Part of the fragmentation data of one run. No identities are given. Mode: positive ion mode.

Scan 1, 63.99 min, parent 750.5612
740.042: 259
733.334: 613
716.180: 356
705.145: 213
704.372: 478
703.726: 937
688.865: 216
679.336: 254
662.867: 340
650.964: 203
629.142: 161
584.000: 292
562.378: 231
477.036: 173
392.126: 197
390.254: 1000
364.286: 179
308.926: 158

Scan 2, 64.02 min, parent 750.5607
732.347: 1000
730.376: 142
715.450: 385
705.497: 301
703.947: 491
703.201: 144
686.474: 179
677.091: 464
650.741: 239
584.196: 644
567.963: 157
562.115: 343
546.875: 159
541.209: 172
539.948: 166
533.822: 505
399.288: 129
390.298: 966

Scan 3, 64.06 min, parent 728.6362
711.797: 296
710.289: 849
696.492: 334
686.408: 239
685.300: 175
654.471: 172
643.293: 156
628.952: 122
598.939: 522
598.202: 155
587.363: 155
583.051: 161
571.536: 161
562.287: 461
459.429: 245
390.090: 1000
367.117: 173
352.867: 179

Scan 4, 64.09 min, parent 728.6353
710.471: 303
706.426: 163
682.283: 78
668.128: 65
636.042: 89
607.155: 154
606.632: 84
600.624: 140
599.864: 68
598.449: 189
597.789: 69
592.997: 210
579.878: 205
562.018: 1000
534.874: 71
390.126: 741
361.187: 225
241.280: 81

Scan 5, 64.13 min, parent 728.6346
676.945: 101
675.304: 123
642.236: 212
641.450: 129
615.526: 144
608.033: 155
599.572: 186
598.099: 123
593.111: 107
590.960: 105
562.030: 767
493.281: 124
472.537: 97
455.131: 117
416.358: 130
390.183: 1000
389.384: 196
361.218: 498

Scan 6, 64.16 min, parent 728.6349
710.822: 305
710.248: 406
684.908: 353
681.982: 460
653.203: 117
650.457: 150
636.668: 195
599.620: 115
598.461: 445
561.982: 543
546.206: 353
523.299: 113
459.288: 170
390.213: 635
382.201: 125
361.044: 1000
339.152: 403
315.281: 148

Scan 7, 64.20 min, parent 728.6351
712.124: 88
711.363: 226
699.621: 166
681.517: 112
646.756: 131
642.537: 101
599.512: 224
598.515: 418
568.063: 169
562.181: 575
557.210: 87
531.131: 126
488.500: 164
390.078: 1000
383.003: 191
361.321: 377
339.233: 145
223.206: 174

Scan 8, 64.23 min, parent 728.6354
710.832: 147
710.081: 328
707.715: 105
681.776: 80
641.053: 77
616.255: 139
599.485: 267
598.582: 218
562.156: 459
548.114: 79
525.194: 90
459.499: 99
390.065: 1000
389.424: 85
383.230: 108
361.304: 269
327.119: 73
319.048: 81

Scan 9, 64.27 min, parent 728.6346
711.537: 94
710.377: 200
685.118: 165
650.931: 286
641.295: 91
607.122: 141
599.541: 241
598.865: 257
598.223: 308
566.703: 120
563.196: 151
562.202: 385
547.045: 121
524.261: 143
459.867: 109
428.754: 187
390.134: 1000
361.160: 953

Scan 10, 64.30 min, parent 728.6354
710.305: 1000
708.133: 190
684.198: 278
682.281: 240
657.120: 202
647.136: 270
643.740: 374
610.967: 213
605.194: 172
599.317: 523
598.562: 462
575.537: 249
561.891: 583
446.957: 178
404.282: 225
390.121: 993
361.160: 761
273.289: 235

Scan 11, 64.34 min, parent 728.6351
712.135: 179
710.583: 98
709.923: 150
682.004: 59
674.340: 158
665.036: 75
663.796: 55
643.001: 142
640.393: 49
599.610: 83
598.501: 87
561.984: 256
524.203: 70
392.701: 68
390.174: 1000
389.084: 99
361.127: 75
339.052: 148

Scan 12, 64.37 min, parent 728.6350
711.622: 178
710.719: 578
687.382: 150
665.185: 156
612.109: 135
599.330: 534
598.495: 770
593.138: 174
562.866: 300
562.072: 578
483.276: 132
474.305: 132
390.139: 1000
367.310: 176
362.278: 152
361.253: 187
354.378: 132
297.161: 325

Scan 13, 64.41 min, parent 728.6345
718.117: 178
711.356: 292
710.604: 419
709.645: 156
690.036: 152
627.077: 295
624.923: 157
607.040: 162
599.245: 189
598.618: 430
597.165: 227
562.159: 791
459.355: 182
392.292: 153
390.216: 1000
383.302: 231
361.419: 269
339.249: 248

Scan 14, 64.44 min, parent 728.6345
711.160: 117
710.456: 377
709.931: 202
696.706: 114
682.474: 112
681.833: 146
636.455: 173
605.298: 106
598.542: 136
583.215: 175
562.080: 594
471.379: 146
390.181: 1000
383.196: 280
366.225: 125
339.000: 174
333.874: 114
286.873: 113

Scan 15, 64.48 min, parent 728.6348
710.704: 225
710.132: 164
689.342: 201
681.725: 423
666.710: 203
644.385: 114
642.363: 140
628.865: 139
599.404: 260
598.639: 331
562.094: 666
548.129: 127
516.524: 106
409.955: 124
390.284: 1000
368.255: 138
361.164: 441
339.264: 158

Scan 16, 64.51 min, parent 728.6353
710.995: 262
709.823: 253
685.862: 138
665.001: 117
629.333: 117
617.328: 140
607.241: 353
600.286: 99
598.718: 328
598.157: 104
562.062: 924
459.088: 116
452.256: 139
390.077: 1000
382.958: 134
363.962: 132
361.361: 418
320.754: 113

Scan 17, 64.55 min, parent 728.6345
712.365: 89
710.665: 448
709.297: 128
707.823: 161
682.773: 146
680.706: 92
642.282: 251
562.113: 232
551.525: 100
525.139: 88
524.025: 120
504.867: 101
500.764: 181
492.297: 99
428.955: 90
390.054: 1000
361.217: 307
339.162: 160

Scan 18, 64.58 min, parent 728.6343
711.711: 139
711.175: 328
710.098: 374
682.066: 192
671.378: 122
664.443: 122
628.464: 161
611.007: 161
606.760: 158
599.642: 315
564.780: 144
562.180: 530
525.368: 171
524.255: 174
482.343: 165
459.359: 133
390.151: 1000
291.166: 194

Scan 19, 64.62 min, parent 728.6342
710.166: 199
685.614: 161
682.247: 141
681.727: 263
669.376: 83
664.949: 81
603.449: 75
602.043: 70
599.536: 150
598.370: 337
584.544: 69
562.045: 718
528.900: 118
524.163: 126
429.051: 70
390.163: 1000
361.373: 387
301.232: 78

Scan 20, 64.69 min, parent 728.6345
711.134: 79
710.481: 161
707.904: 142
696.240: 120
692.375: 90
614.466: 72
599.614: 249
598.332: 118
561.991: 215
559.796: 78
536.777: 76
516.443: 77
444.532: 77
392.790: 79
390.203: 1000
362.345: 72
339.205: 186
263.118: 76

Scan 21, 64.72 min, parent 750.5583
732.728: 478
732.196: 944
730.202: 189
705.138: 367
704.364: 323
703.813: 1000
673.526: 148
662.677: 423
646.612: 153
633.039: 245
619.291: 155
584.084: 391
562.148: 342
396.297: 151
390.457: 269
363.920: 268
310.272: 178
246.028: 158

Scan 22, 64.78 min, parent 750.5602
733.283: 197
732.616: 247
731.950: 188
729.924: 256
705.295: 439
704.550: 178
703.751: 1000
687.419: 269
673.377: 193
665.355: 193
641.422: 265
606.995: 258
584.168: 386
579.957: 180
392.234: 210
390.270: 397
387.092: 343
316.324: 289

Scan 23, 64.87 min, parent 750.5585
732.993: 793
705.217: 575
704.380: 178
703.866: 794
697.176: 385
682.625: 156
663.028: 221
660.861: 359
651.618: 161
650.995: 362
634.473: 176
629.121: 178
592.296: 214
584.472: 442
583.969: 501
581.612: 157
562.024: 822
390.034: 1000

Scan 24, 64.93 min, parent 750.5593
734.028: 182
732.576: 661
731.872: 620
730.798: 215
705.268: 654
704.247: 1000
703.496: 460
663.296: 894
651.276: 409
648.137: 201
639.301: 229
632.861: 194
584.045: 696
582.669: 274
562.247: 228
444.289: 260
417.844: 412
390.054: 401

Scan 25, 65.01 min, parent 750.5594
733.068: 1000
732.256: 297
722.960: 274
717.049: 176
714.280: 200
704.615: 197
703.817: 873
687.374: 200
632.780: 221
615.186: 307
608.832: 285
602.788: 209
602.212: 218
584.079: 997
578.120: 206
562.053: 347
524.032: 196
390.228: 419

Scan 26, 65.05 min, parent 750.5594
733.295: 311
732.311: 465
711.525: 206
705.310: 421
704.071: 1000
665.186: 256
662.798: 214
640.670: 305
633.404: 420
595.215: 315
588.127: 259
584.078: 720
503.829: 311
501.166: 273
491.027: 208
477.491: 273
390.085: 311
358.035: 201

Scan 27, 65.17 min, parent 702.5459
684.525: 187
666.326: 58
642.220: 46
584.171: 91
546.163: 62
536.702: 55
523.869: 137
522.365: 46
509.195: 44
446.779: 76
399.366: 50
390.115: 455
372.948: 92
370.750: 58
364.139: 1000
339.150: 245
281.113: 125
266.149: 195

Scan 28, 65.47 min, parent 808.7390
799.408: 62
798.314: 68
791.473: 72
790.538: 174
591.480: 123
577.251: 585
563.372: 579
552.451: 52
551.586: 52
550.671: 64
549.363: 457
542.135: 62
537.413: 327
535.208: 583
524.318: 60
523.401: 56
521.396: 199
509.327: 1000

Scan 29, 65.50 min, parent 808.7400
791.269: 150
790.645: 109
790.098: 69
774.493: 29
772.074: 45
577.183: 470
563.299: 305
552.239: 31
549.325: 453
546.443: 32
537.287: 269
535.201: 528
532.582: 32
524.984: 41
524.411: 60
523.338: 101
521.344: 131
509.261: 1000

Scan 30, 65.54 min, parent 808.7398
791.559: 193
790.767: 139
790.228: 68
789.035: 30
765.081: 25
745.266: 44
673.431: 28
577.405: 329
563.287: 454
562.644: 34
549.330: 385
537.392: 284
535.259: 315
524.389: 49
523.666: 30
523.159: 77
521.399: 44
509.252: 1000

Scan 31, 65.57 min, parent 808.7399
791.431: 159
790.603: 146
789.386: 41
771.987: 40
763.059: 46
688.001: 41
591.300: 98
577.312: 532
563.210: 415
549.305: 691
537.356: 276
535.320: 441
534.574: 44
524.190: 79
523.159: 106
521.205: 204
509.778: 43
509.188: 1000

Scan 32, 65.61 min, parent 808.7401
791.392: 57
790.822: 161
761.854: 32
691.130: 36
683.422: 40
655.285: 39
591.369: 53
577.240: 566
563.261: 642
549.249: 389
546.056: 51
537.191: 335
535.272: 518
524.399: 104
523.379: 44
521.307: 154
509.352: 1000
508.706: 57

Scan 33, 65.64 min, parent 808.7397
791.380: 114
790.606: 69
789.661: 42
691.371: 24
688.169: 37
591.330: 80
590.793: 36
577.301: 523
563.226: 488
557.915: 27
549.243: 462
537.296: 340
535.318: 342
534.755: 101
523.154: 34
521.301: 178
509.191: 1000
483.165: 36

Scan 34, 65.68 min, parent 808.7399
791.238: 133
790.636: 77
789.969: 48
766.751: 28
761.654: 28
706.335: 22
591.508: 68
577.263: 595
563.313: 349
549.647: 82
549.120: 206
537.384: 283
535.312: 397
524.463: 39
523.323: 29
521.324: 157
509.706: 55
509.175: 1000

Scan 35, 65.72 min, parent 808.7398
791.364: 136
790.428: 56
761.908: 50
591.309: 37
577.266: 631
563.235: 279
552.736: 31
549.821: 28
549.225: 388
537.293: 252
535.297: 500
524.962: 41
524.137: 42
523.322: 58
521.149: 135
520.334: 41
509.721: 68
509.203: 1000

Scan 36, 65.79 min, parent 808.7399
791.586: 85
790.747: 161
749.175: 37
591.473: 98
577.276: 754
565.334: 46
563.262: 396
549.254: 459
537.204: 424
535.271: 709
523.433: 40
521.318: 153
509.271: 1000
508.530: 45

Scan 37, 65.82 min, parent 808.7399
791.792: 28
791.185: 122
790.575: 67
789.467: 28
761.840: 27
723.833: 28
591.128: 99
577.264: 864
563.252: 402
549.277: 596
546.316: 34
545.596: 29
537.296: 405
535.324: 708
524.119: 54
523.285: 26
521.241: 187
509.225: 1000

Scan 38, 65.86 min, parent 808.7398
791.160: 170
790.441: 79
761.638: 38
709.755: 36
602.301: 26
577.335: 529
563.831: 28
563.210: 473
549.288: 462
547.075: 24
546.244: 22
537.255: 487
535.259: 550
534.715: 71
523.477: 36
521.276: 188
509.204: 1000

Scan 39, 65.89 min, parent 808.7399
798.913: 47
791.270: 127
790.409: 220
776.830: 25
774.539: 23
761.994: 44
668.612: 29
625.479: 22
591.264: 44
577.287: 556
563.294: 327
549.261: 600
537.269: 570
535.281: 835
522.344: 24
521.491: 159
520.942: 74
509.207: 1000

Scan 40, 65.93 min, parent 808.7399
791.688: 67
790.910: 138
790.212: 58
577.404: 489
563.178: 367
549.191: 449
537.235: 542
535.233: 506
523.890: 36
523.266: 32
521.251: 170
509.217: 1000

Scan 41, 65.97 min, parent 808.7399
791.117: 242
789.715: 21
772.298: 21
761.781: 63
745.118: 26
591.326: 70
577.265: 480
563.359: 440
549.412: 560
546.465: 31
537.231: 593
535.168: 517
524.171: 22
523.610: 56
521.161: 246
509.260: 1000
507.238: 21
415.297: 20

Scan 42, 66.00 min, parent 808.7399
791.417: 53
790.732: 93
761.841: 23
707.373: 21
687.915: 22
591.281: 67
577.309: 691
563.374: 397
549.274: 516
546.279: 50
537.291: 635
535.255: 822
534.700: 95
521.260: 237
509.237: 1000
507.452: 42
417.349: 25
293.197: 20

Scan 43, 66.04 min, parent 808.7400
791.060: 133
790.369: 35
763.257: 32
761.927: 86
748.082: 25
704.122: 22
591.412: 67
577.308: 562
563.267: 372
549.205: 510
546.318: 41
537.235: 547
535.234: 529
522.967: 25
521.469: 93
520.954: 88
509.225: 1000
507.318: 29

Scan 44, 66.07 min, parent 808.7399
791.392: 191
790.813: 61
748.549: 32
652.227: 29
639.370: 34
591.474: 49
577.280: 680
563.296: 576
551.144: 39
549.236: 716
546.010: 32
537.277: 958
535.362: 792
534.808: 67
521.291: 293
520.393: 60
509.280: 1000
507.278: 45

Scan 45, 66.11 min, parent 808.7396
791.689: 87
791.066: 197
790.223: 37
749.281: 51
688.046: 62
623.069: 32
591.355: 108
577.346: 621
563.217: 476
549.250: 558
537.377: 660
535.361: 604
534.773: 123
524.205: 46
523.401: 49
521.315: 217
509.205: 1000
495.709: 38

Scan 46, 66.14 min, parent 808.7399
791.506: 50
790.810: 108
762.191: 34
713.015: 45
577.365: 688
565.210: 85
563.259: 329
562.733: 76
562.039: 36
551.237: 30
549.416: 653
548.756: 68
537.266: 829
535.252: 626
523.249: 76
521.321: 283
509.235: 1000
507.334: 46

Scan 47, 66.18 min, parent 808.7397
791.453: 142
790.836: 40
785.658: 32
775.461: 27
739.706: 83
717.075: 54
577.370: 684
565.390: 61
563.282: 608
549.255: 578
537.943: 72
537.216: 806
535.229: 677
523.319: 88
521.293: 261
509.218: 1000
507.295: 50
481.242: 34

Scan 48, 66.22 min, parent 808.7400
791.688: 53
790.868: 111
790.062: 77
761.899: 56
591.499: 35
577.296: 552
565.436: 57
563.589: 114
563.040: 260
549.211: 675
546.054: 85
537.257: 1000
535.215: 871
534.468: 34
523.342: 92
521.335: 292
509.208: 847
507.325: 62

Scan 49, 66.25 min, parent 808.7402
791.675: 107
790.975: 188
774.664: 52
772.379: 56
708.085: 58
679.132: 62
591.156: 86
577.332: 633
576.476: 59
565.079: 83
563.389: 385
562.815: 105
549.194: 792
537.283: 1000
535.153: 952
523.354: 140
521.322: 408
509.181: 774

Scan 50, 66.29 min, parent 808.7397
791.459: 86
790.840: 173
776.924: 36
688.163: 77
687.530: 63
591.442: 63
577.366: 397
576.727: 56
565.287: 90
563.349: 412
549.262: 547
537.298: 1000
535.717: 61
535.157: 531
523.536: 94
521.223: 265
509.360: 703
508.600: 50

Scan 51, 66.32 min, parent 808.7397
791.180: 146
790.535: 85
761.725: 81
749.028: 62
687.758: 106
591.384: 58
577.194: 494
565.361: 136
563.137: 311
549.385: 454
545.977: 67
537.414: 1000
535.307: 630
523.795: 41
523.274: 113
521.374: 312
509.254: 662
507.349: 63

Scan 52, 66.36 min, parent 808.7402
791.523: 100
790.709: 236
789.908: 52
761.690: 89
694.709: 42
687.924: 53
577.317: 371
565.358: 87
563.368: 295
551.425: 62
549.323: 678
537.432: 1000
536.850: 153
535.362: 458
534.764: 93
523.500: 41
521.220: 339
509.361: 439

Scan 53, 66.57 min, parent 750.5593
739.551: 53
732.439: 224
708.958: 69
705.371: 61
703.926: 1000
697.838: 117
690.896: 52
686.176: 106
651.378: 67
649.787: 46
629.278: 55
614.198: 47
584.165: 440
581.210: 44
562.079: 76
524.325: 63
523.782: 66
489.381: 58

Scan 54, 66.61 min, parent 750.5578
733.208: 106
731.946: 257
703.859: 1000
681.828: 225
651.247: 167
638.397: 229
633.384: 125
614.325: 209
613.704: 131
584.155: 450
570.157: 274
563.000: 205
562.009: 236
555.039: 160
525.371: 135
439.118: 121
367.210: 105
306.365: 170

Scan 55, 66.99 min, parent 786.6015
769.279: 583
768.190: 236
767.417: 51
766.136: 188
753.750: 86
749.719: 182
743.083: 61
741.031: 323
739.951: 254
688.017: 1000
626.460: 200
565.333: 66
559.583: 74
541.917: 59
522.167: 73
500.500: 56
385.036: 163
314.333: 79

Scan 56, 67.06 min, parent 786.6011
777.288: 109
754.000: 26
749.568: 114
742.611: 62
740.258: 94
737.333: 31
701.250: 30
697.054: 81
689.810: 68
688.500: 26
687.897: 1000
667.917: 23
657.124: 41
598.917: 44
564.202: 68
561.500: 28
524.167: 24
427.333: 28

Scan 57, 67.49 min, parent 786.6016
759.944: 140
753.706: 209
749.083: 61
740.705: 191
739.622: 684
729.369: 92
718.796: 183
703.785: 96
701.667: 79
700.750: 72
688.067: 1000
669.730: 231
646.035: 103
635.750: 56
628.141: 135
622.722: 125
559.042: 90
425.208: 93

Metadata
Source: Homo sapiens
Preparation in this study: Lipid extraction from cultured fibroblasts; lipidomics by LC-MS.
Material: fibroblast cells
Treatment: mock infection
Project: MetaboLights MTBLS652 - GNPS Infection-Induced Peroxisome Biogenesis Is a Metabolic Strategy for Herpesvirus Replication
